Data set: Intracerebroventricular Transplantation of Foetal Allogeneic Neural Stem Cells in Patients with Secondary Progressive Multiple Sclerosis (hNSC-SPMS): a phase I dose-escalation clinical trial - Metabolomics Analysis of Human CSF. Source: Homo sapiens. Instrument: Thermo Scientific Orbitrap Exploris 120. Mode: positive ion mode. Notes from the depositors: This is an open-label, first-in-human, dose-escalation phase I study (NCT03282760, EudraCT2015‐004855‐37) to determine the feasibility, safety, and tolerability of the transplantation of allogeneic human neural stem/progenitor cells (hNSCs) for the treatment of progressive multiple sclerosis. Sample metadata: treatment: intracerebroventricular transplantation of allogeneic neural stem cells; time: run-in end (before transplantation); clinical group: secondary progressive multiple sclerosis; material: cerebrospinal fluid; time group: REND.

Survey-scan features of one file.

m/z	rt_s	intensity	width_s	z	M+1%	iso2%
158.1539	116	4.4e4	8	-	-	-
309.2272	117	5.9e5	1	1	18	-
516.3380	117	2.1e5	1	-	-	-
279.1203	117	1.9e5	2	-	-	-
235.1328	117	1.2e5	1	-	-	-
326.2538	117	8.3e4	1	-	-	-
389.2146	117	7.5e4	1	-	-	-
151.1117	117	6.7e4	3	-	-	-
274.1649	117	5.9e4	1	-	-	-
116.5243	117	4.8e4	10	-	-	-
669.1754	117	4.1e4	2	-	-	-
709.1679	117	4.1e4	11	-	-	-
110.5219	117	6.4e5	15	-	-	-
266.1727	117	4.0e5	1	-	-	-
118.5278	117	2.6e5	15	-	-	-
371.2405	117	2.2e5	1	-	-	-
123.9645	117	2.1e5	11	-	-	-
349.2585	117	2.1e5	2	-	-	-
316.2483	117	2.1e5	1	-	-	-
244.1908	117	1.9e5	1	-	-	-
88.5092	117	1.8e5	15	-	-	-
295.2267	117	1.4e5	2	-	-	-
68.9935	117	1.1e5	4	-	-	-
296.1833	117	8.7e4	1	-	-	-
313.2375	117	8.5e4	2	-	-	-
307.1516	117	8.3e4	6	-	-	-
202.1438	117	8.0e4	2	-	-	-
281.1356	117	7.0e4	6	-	-	-
480.1573	117	5.0e4	11	-	-	-
160.0968	117	4.5e4	4	-	-	-
195.1016	117	4.3e4	5	-	-	-
628.1952	117	3.9e5	14	1	51	33
207.0991	117	3.8e5	2	-	-	-
107.0705	117	2.2e5	1	-	-	-
251.1252	117	1.5e5	6	-	-	-
702.2141	117	1.2e5	7	1	54	-
271.1151	117	1.2e5	1	-	-	-
279.1564	117	1.1e5	8	-	-	-
262.1414	117	8.5e4	1	-	-	-
89.0598	117	7.7e4	1	-	-	-
303.0584	117	6.2e4	6	-	-	-
201.1121	117	5.8e4	6	-	-	-
101.0963	117	4.9e4	4	-	-	-
174.0292	117	4.7e4	2	-	-	-
198.1489	117	7.2e5	1	-	-	-
212.1645	117	6.6e5	1	-	-	-
109.0226	117	5.2e5	15	-	-	-
177.1274	117	4.8e5	1	-	-	-
252.1570	117	4.5e5	1	-	-	-
230.1751	117	4.4e5	1	-	-	-
301.1621	117	1.5e5	1	-	-	-
181.1223	117	1.2e5	2	-	-	-
112.5279	117	9.8e4	11	-	-	-
247.2268	117	7.6e4	1	-	-	-
367.2092	118	3.5e5	2	1	27	-
99.0138	118	2.5e5	1	-	-	-
237.1096	118	7.1e4	2	-	-	-
206.1903	118	6.0e4	1	-	-	-
215.1278	118	5.9e4	2	-	-	-
119.5231	118	4.2e4	5	-	-	-
279.2043	118	7.8e5	1	-	-	-
207.1591	118	7.3e5	1	-	-	-
257.2224	118	4.3e5	1	-	-	-
251.1617	118	3.8e5	1	-	-	-
329.1935	118	2.8e5	1	-	-	-
327.2167	118	2.7e5	1	-	-	-
103.9555	118	1.5e5	11	-	-	-
105.9537	118	1.0e5	9	-	-	-
145.9792	118	5.8e4	13	-	-	-
708.1700	118	5.3e4	15	-	-	-
379.1728	118	4.0e4	8	-	-	-
115.0731	118	5.8e5	2	-	-	-
242.1751	118	3.5e5	1	-	-	-
73.0468	118	2.3e5	1	-	-	-
91.0575	118	1.7e5	1	-	-	-
287.1465	118	1.3e5	1	-	-	-
223.1302	118	1.3e5	2	-	-	-
426.2181	119	3.6e5	19	-	-	-
121.9663	119	3.3e5	11	-	-	-
249.1097	119	2.2e5	2	-	-	-
179.0637	119	1.9e5	1	-	-	-
90.0085	119	1.5e5	6	-	-	-
219.0992	119	9.3e4	1	-	-	-
131.0887	119	8.8e4	2	-	-	-
153.1274	119	7.2e4	3	-	-	-
111.0806	119	6.0e4	3	-	-	-
112.5191	119	5.3e4	2	-	-	-
338.3418	119	4.9e4	14	-	-	-
167.0702	119	4.0e4	1	-	-	-
211.0965	119	5.5e5	1	-	-	-
217.0811	119	1.2e5	2	-	-	-
277.1046	119	1.1e5	1	-	-	-
129.1275	119	9.1e4	2	-	-	-
232.1308	119	7.0e4	1	-	-	-
197.1172	119	6.3e4	8	-	-	-
363.1779	119	4.8e4	6	-	-	-
183.0781	119	4.8e5	1	-	-	-
230.2478	119	2.3e5	1	-	-	-
139.0754	119	1.9e5	1	-	-	-
320.2584	119	1.7e5	1	-	-	-
187.1327	119	5.9e4	1	-	-	-
213.1849	119	5.4e4	3	-	-	-
130.0500	119	4.8e4	9	-	-	-
225.0605	119	4.5e4	10	-	-	-
154.1227	119	7.9e5	1	-	-	-
255.1202	119	3.0e5	1	-	-	-
376.2021	119	2.1e5	1	-	-	-
350.2228	119	1.8e5	1	-	-	-
707.1695	119	7.8e4	22	-	-	-
351.1779	119	5.5e4	7	-	-	-
292.1883	119	4.4e4	1	-	-	-
187.1263	119	4.4e4	4	-	-	-
280.1883	120	4.2e5	1	-	-	-
183.1379	120	3.3e5	1	-	-	-
258.2064	120	2.4e5	2	-	-	-
130.5334	120	2.1e5	14	-	-	-
131.5336	120	2.0e5	15	-	-	-
203.0810	120	1.6e5	2	-	-	-
201.1485	120	1.4e5	2	-	-	-
99.0807	120	1.2e5	1	-	-	-
142.1227	120	1.1e5	1	-	-	-
156.1383	120	1.0e5	1	-	-	-
203.0855	120	8.7e4	2	-	-	-
240.1571	120	8.1e4	3	-	-	-
132.5313	120	8.1e4	14	-	-	-
325.1621	120	6.5e4	2	-	-	-
245.2112	120	6.3e4	5	-	-	-
309.2038	120	6.2e4	8	-	-	-
596.2233	120	5.8e4	6	-	-	-
155.9934	120	5.6e4	4	-	-	-
310.1991	120	4.7e4	1	-	-	-
237.2213	120	4.2e4	3	-	-	-
283.1528	120	4.1e4	6	-	-	-
161.0961	120	3.1e5	1	-	-	-
389.2511	120	2.7e5	1	-	-	-
238.1204	120	2.1e5	1	-	-	-
165.1274	120	2.1e5	1	-	-	-
295.1516	120	1.5e5	2	-	-	-
272.2584	120	1.3e5	1	-	-	-
229.2162	120	1.3e5	1	-	-	-
179.1066	120	1.0e5	1	-	-	-
323.1465	120	8.7e4	3	-	-	-
230.1055	120	8.4e4	1	-	-	-
171.1016	120	8.0e4	3	-	-	-
383.2042	120	7.1e4	17	-	-	-
147.1168	120	7.0e4	1	-	-	-
305.1360	120	6.6e4	4	-	-	-
367.2690	120	5.5e4	1	-	-	-
585.2714	120	5.1e4	2	-	-	-
223.1692	120	4.6e4	3	-	-	-
704.2122	120	4.2e4	6	-	-	-
405.2848	120	7.6e5	2	1	25	-
151.1230	120	3.0e5	1	-	-	-
145.1336	120	1.6e5	1	-	-	-
369.2637	120	1.3e5	1	-	-	-
288.2534	120	9.5e4	1	-	-	-
667.1770	120	8.5e4	15	-	-	-
556.1725	120	7.3e4	9	-	-	-
250.6189	120	5.7e4	1	-	-	-
145.9855	120	3.0e5	13	-	-	-
554.1762	120	2.4e5	13	-	-	-
288.2897	120	1.9e5	2	-	-	-
119.0138	120	1.6e5	15	-	-	-
521.1357	120	9.5e4	18	1	35	-
220.2060	120	7.1e4	1	-	-	-
112.5197	120	6.5e4	2	-	-	-
152.0165	120	6.0e4	1	-	-	-
562.1292	120	4.3e4	5	-	-	-
285.0945	121	5.2e5	1	-	-	-
422.3114	121	2.1e5	2	1	32	-
167.0703	121	7.9e4	1	-	-	-
109.5242	121	4.7e4	6	-	-	-
334.2354	121	4.5e4	1	-	-	-
171.1492	121	5.6e5	1	-	-	-
221.1148	121	4.3e5	2	-	-	-
277.1409	121	1.2e5	6	-	-	-
278.1726	121	7.6e4	2	-	-	-
261.1097	121	7.1e4	4	-	-	-
287.1829	121	6.7e4	2	-	-	-
346.1990	121	6.7e4	1	-	-	-
311.2204	121	5.5e4	9	-	-	-
293.1959	121	4.5e5	1	-	-	-
145.0760	121	3.5e5	1	-	-	-
805.2653	121	1.0e5	7	-	-	-
297.1671	121	9.5e4	3	-	-	-
286.2741	121	8.7e4	2	-	-	-
137.1074	121	7.6e4	1	-	-	-
258.2792	121	6.4e4	1	-	-	-
327.2530	121	5.4e4	12	-	-	-
207.1379	121	4.0e4	4	-	-	-
263.1254	121	3.2e5	2	-	-	-
241.1435	121	1.3e5	2	-	-	-
246.1465	121	9.5e4	1	-	-	-
397.3245	121	8.2e4	11	-	-	-
787.6680	121	5.3e4	11	-	-	-
311.1466	121	4.8e4	2	-	-	-
323.1829	121	4.6e4	2	-	-	-
364.2096	121	4.5e4	5	-	-	-
319.1516	121	4.5e4	3	-	-	-
199.1304	122	2.6e5	1	-	-	-
186.1308	122	3.0e5	9	-	-	-
181.0859	122	2.9e5	1	-	-	-
230.2479	122	2.5e5	1	-	-	-
306.2039	122	1.5e5	1	-	-	-
595.2225	122	1.2e5	7	-	-	-
453.1885	122	7.3e4	2	-	-	-
271.1514	122	6.8e4	1	-	-	-
258.1701	122	6.6e4	1	-	-	-
759.6384	122	6.2e4	11	-	-	-
266.2115	122	5.3e4	1	-	-	-
223.0965	122	4.3e5	1	-	-	-
267.1928	122	1.2e5	2	-	-	-
389.1119	122	1.2e5	14	-	-	-
101.0599	122	9.2e4	1	-	-	-
191.1278	122	8.2e4	1	-	-	-
321.1673	122	6.7e4	5	-	-	-
327.1414	122	6.4e4	1	-	-	-
339.1412	122	5.0e4	1	-	-	-
590.2672	122	4.5e4	6	-	-	-
230.2115	123	6.0e5	1	-	-	-
415.0524	123	2.9e5	2	1	22	16
252.1933	123	2.5e5	1	-	-	-
227.2005	123	2.2e5	1	-	-	-
357.0492	123	1.6e5	2	-	-	-
237.1457	123	1.2e5	4	-	-	-
215.1641	123	9.9e4	2	-	-	-
324.2148	123	7.0e4	2	-	-	-
359.0285	123	4.1e4	3	-	-	-
343.2955	123	3.5e5	1	-	-	-
365.2775	123	1.5e5	1	-	-	-
407.8476	123	1.1e5	6	-	-	-
233.1147	123	1.1e5	2	-	-	-
284.9611	123	4.5e5	1	-	-	-
286.9582	123	4.3e5	1	-	-	-
313.1622	123	3.4e5	1	-	-	-
447.2930	123	1.4e5	1	-	-	-
311.1828	123	1.4e5	2	-	-	-
258.2063	123	1.3e5	1	-	-	-
336.2509	123	1.2e5	2	-	-	-
179.1430	123	1.1e5	2	-	-	-
804.2648	123	1.0e5	8	-	-	-
296.2584	123	8.1e4	2	-	-	-
243.1586	123	8.1e4	2	-	-	-
271.1904	123	7.6e4	2	-	-	-
338.2666	123	7.5e4	1	-	-	-
151.1117	123	7.4e4	4	-	-	-
391.3326	123	5.5e4	7	-	-	-
420.2896	123	4.1e4	1	-	-	-
209.1536	123	4.8e5	1	-	-	-
197.1536	123	1.6e5	2	-	-	-
443.1993	123	1.6e5	2	-	-	-
522.1184	123	1.4e5	6	-	-	-
511.1868	123	1.1e5	1	-	-	-
703.5753	123	1.1e5	11	1	44	-
234.1139	123	1.0e5	1	-	-	-
234.2216	123	9.8e4	1	-	-	-
161.1325	123	7.5e4	2	-	-	-
365.1935	123	7.2e4	14	-	-	-
115.0769	123	7.2e4	3	-	-	-
156.1383	123	4.2e4	2	-	-	-
519.1391	124	3.9e5	20	1	43	-
814.6887	124	1.5e5	13	-	-	-
744.1937	124	1.4e5	9	-	-	-
800.1605	124	1.4e5	8	-	-	-
255.1565	124	1.3e5	1	-	-	-
251.1614	124	1.1e5	3	-	-	-
125.0962	124	1.1e5	1	-	-	-
269.1384	124	5.8e4	8	-	-	-
806.2621	124	5.5e4	7	-	-	-
247.1305	124	5.4e4	5	-	-	-
433.1705	124	5.4e4	1	-	-	-
400.3379	124	4.8e4	5	-	-	-
758.5700	124	4.3e4	13	-	-	-
248.1621	124	6.7e5	1	-	-	-
538.1449	124	5.0e5	7	1	46	27
375.2118	124	4.5e5	2	1	20	-
302.3054	124	4.1e5	1	1	16	-
226.1801	124	3.2e5	1	-	-	-
798.1629	124	2.8e5	8	-	-	-
213.6004	124	2.3e5	2	2	36	-
228.2686	124	1.7e5	2	-	-	-
185.1172	124	9.4e4	2	-	-	-
318.3003	124	8.8e4	2	-	-	-
397.8344	124	8.3e4	6	-	-	-
411.1887	124	8.0e4	1	-	-	-
385.1673	124	7.1e4	1	-	-	-
209.1172	124	6.9e4	1	-	-	-
426.1939	124	6.2e4	1	-	-	-
407.0662	124	5.7e4	8	2	71	-
579.1746	124	5.7e4	1	-	-	-
269.1747	124	4.4e4	4	-	-	-
155.9936	124	4.2e4	5	-	-	-
277.1282	124	8.2e5	1	-	-	-
235.1305	124	7.3e5	1	1	11	-
741.1959	124	5.2e5	10	1	70	51
387.2742	124	4.0e5	1	1	23	-
521.1184	124	3.0e5	6	-	-	-
258.2792	124	2.4e5	1	-	-	-
812.6727	124	1.8e5	12	-	-	-
213.1418	124	1.6e5	10	-	-	-
195.1380	124	1.5e5	2	-	-	-
230.1750	124	8.1e4	2	-	-	-
341.0511	124	7.7e4	1	-	-	-
523.1152	124	7.3e4	8	-	-	-
316.2846	124	6.4e4	3	-	-	-
349.1986	124	5.9e4	8	-	-	-
335.1830	124	4.8e4	7	-	-	-
339.0543	124	7.0e5	1	-	-	-
206.5127	124	3.3e5	1	-	-	-
291.0877	124	2.7e5	1	-	-	-
361.0363	124	2.5e5	2	-	-	-
189.0401	124	2.2e5	1	-	-	-
201.0773	124	2.1e5	1	-	-	-
406.3380	124	1.8e5	7	2	61	-
407.0417	124	1.2e5	1	-	-	-
340.0531	124	1.1e5	2	-	-	-
256.2999	124	1.0e5	1	-	-	-
799.6695	124	7.7e4	12	-	-	-
322.0778	124	7.6e4	2	-	-	-
451.2304	124	7.4e4	1	-	-	-
503.1078	124	6.3e4	9	-	-	-
281.0512	124	6.0e4	2	-	-	-
787.1837	124	5.8e4	8	-	-	-
541.1423	124	5.4e4	6	-	-	-
745.1922	124	5.2e4	11	-	-	-
337.2350	124	4.7e4	8	-	-	-
221.1537	124	4.5e4	5	-	-	-
945.2004	124	4.4e4	4	-	-	-
373.2197	125	4.4e5	1	-	-	-
225.0436	125	3.5e5	2	-	-	-
799.1603	125	2.4e5	8	-	-	-
785.6535	125	2.0e5	11	-	-	-
293.1721	125	1.1e5	4	-	-	-
414.2696	125	7.7e4	4	-	-	-
434.3056	125	6.6e4	13	-	-	-
307.1879	125	6.4e4	10	-	-	-
351.2143	125	5.0e4	10	-	-	-
292.1883	125	4.7e4	1	-	-	-
225.1849	125	4.6e4	9	-	-	-
366.2251	125	4.5e4	3	-	-	-
797.1622	125	4.1e5	8	-	-	-
633.1506	125	3.7e5	17	-	-	-
543.1004	125	3.1e5	6	1	43	27
397.3327	125	1.7e5	6	-	-	-
161.0812	125	1.4e5	2	-	-	-
291.1566	125	1.2e5	5	-	-	-
199.1693	125	1.1e5	1	-	-	-
267.0910	125	9.0e4	1	-	-	-
801.1583	125	7.5e4	5	-	-	-
420.2722	125	4.4e4	2	-	-	-
355.2776	125	4.2e4	8	-	-	-
347.1830	125	4.2e4	3	-	-	-
300.2897	125	4.0e4	1	-	-	-
309.0859	125	2.1e5	1	-	-	-
463.2328	125	1.5e5	1	-	-	-
301.1985	125	1.2e5	2	-	-	-
398.8423	125	1.2e5	6	-	-	-
149.0234	125	7.9e4	1	-	-	-
385.1835	125	5.2e4	2	-	-	-
214.2529	125	5.2e4	1	-	-	-
433.7994	125	4.4e4	8	-	-	-
407.3461	126	1.7e5	8	-	-	-
393.3302	126	9.8e4	8	-	-	-
241.2162	126	4.0e4	4	-	-	-
163.0754	126	7.8e5	2	1	10	-
136.0216	126	5.0e5	1	-	-	-
304.1884	126	3.3e5	1	-	-	-
373.2738	126	1.7e5	1	-	-	-
130.5217	126	1.4e5	13	-	-	-
384.3248	126	1.4e5	7	2	52	-
210.1853	126	1.1e5	1	-	-	-
393.8318	126	8.3e4	5	-	-	-
270.3157	126	5.9e4	1	-	-	-
239.1278	126	6.1e5	1	-	-	-
450.3216	126	2.6e5	1	-	-	-
348.2146	126	2.4e5	3	1	24	-
308.2221	126	2.1e5	2	-	-	-
432.3108	126	2.0e5	1	-	-	-
398.3408	126	1.8e5	6	-	-	-
294.2040	126	1.6e5	1	-	-	-
435.2354	126	1.5e5	2	-	-	-
272.2221	126	1.5e5	1	-	-	-
472.3035	126	1.3e5	2	-	-	-
688.1618	126	1.2e5	2	-	-	-
536.1656	126	1.1e5	8	1	52	-
265.1772	126	1.1e5	2	-	-	-
608.8773	126	9.1e4	6	-	-	-
343.2858	126	6.3e4	9	-	-	-
321.2036	126	5.3e4	4	-	-	-
273.2424	126	4.0e4	2	-	-	-
924.2707	126	3.9e5	5	1	85	57
413.2663	126	2.6e5	6	-	-	-
374.3264	126	1.1e5	1	-	-	-
266.1518	126	1.1e5	1	-	-	-
273.2536	126	1.0e5	1	-	-	-
268.1883	126	9.5e4	2	-	-	-
505.3351	126	8.1e4	2	-	-	-
610.1847	126	5.7e4	10	-	-	-
770.8512	126	4.1e4	8	-	-	-
321.1673	126	4.0e4	2	-	-	-
